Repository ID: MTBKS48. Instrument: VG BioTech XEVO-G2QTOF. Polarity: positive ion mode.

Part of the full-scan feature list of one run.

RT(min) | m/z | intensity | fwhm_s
1.12 | 307.084 | 5.2e2 | 2
1.13 | 157.010 | 3.9e2 | 3
1.14 | 145.052 | 4.8e2 | 2
1.14 | 145.048 | 5.5e2 | 3
1.14 | 115.040 | 4.1e2 | 2
1.15 | 175.024 | 5.9e2 | 1
1.16 | 275.996 | 5.1e2 | 1
1.16 | 358.100 | 5.4e2 | 2
1.16 | 277.972 | 7.3e2 | 2
1.17 | 157.013 | 5.0e2 | 1
1.17 | 322.971 | 3.9e2 | 2
1.18 | 277.968 | 4.6e2 | 1
1.18 | 277.975 | 4.7e2 | 1
1.19 | 131.034 | 4.4e2 | 4
1.20 | 157.013 | 6.5e2 | 1
1.20 | 141.959 | 6.3e2 | 2
1.20 | 72.082 | 6.4e2 | 1
1.21 | 85.030 | 4.9e2 | 2
1.22 | 175.023 | 6.0e2 | 2
1.22 | 381.085 | 4.9e2 | 1
1.23 | 163.059 | 4.5e2 | 3
1.23 | 396.034 | 4.3e2 | 3
1.23 | 124.039 | 5.6e2 | 2
1.24 | 145.051 | 5.2e2 | 3
1.24 | 325.111 | 4.1e2 | 1
1.24 | 396.039 | 4.0e2 | 1
1.25 | 72.081 | 8.0e2 | 4
1.27 | 329.138 | 5.7e2 | 2
1.27 | 141.960 | 4.3e2 | 1
1.27 | 214.056 | 8.0e2 | 1
1.27 | 327.119 | 3.8e2 | 1
1.28 | 136.061 | 5.0e2 | 2
1.28 | 213.062 | 8.3e2 | 2
1.30 | 196.064 | 8.2e2 | 3
1.31 | 158.964 | 4.5e2 | 1
1.31 | 158.960 | 4.4e2 | 4
1.31 | 146.094 | 4.1e2 | 1
1.31 | 139.002 | 4.0e2 | 1
1.32 | 146.091 | 6.3e2 | 1
1.32 | 133.032 | 4.9e2 | 1
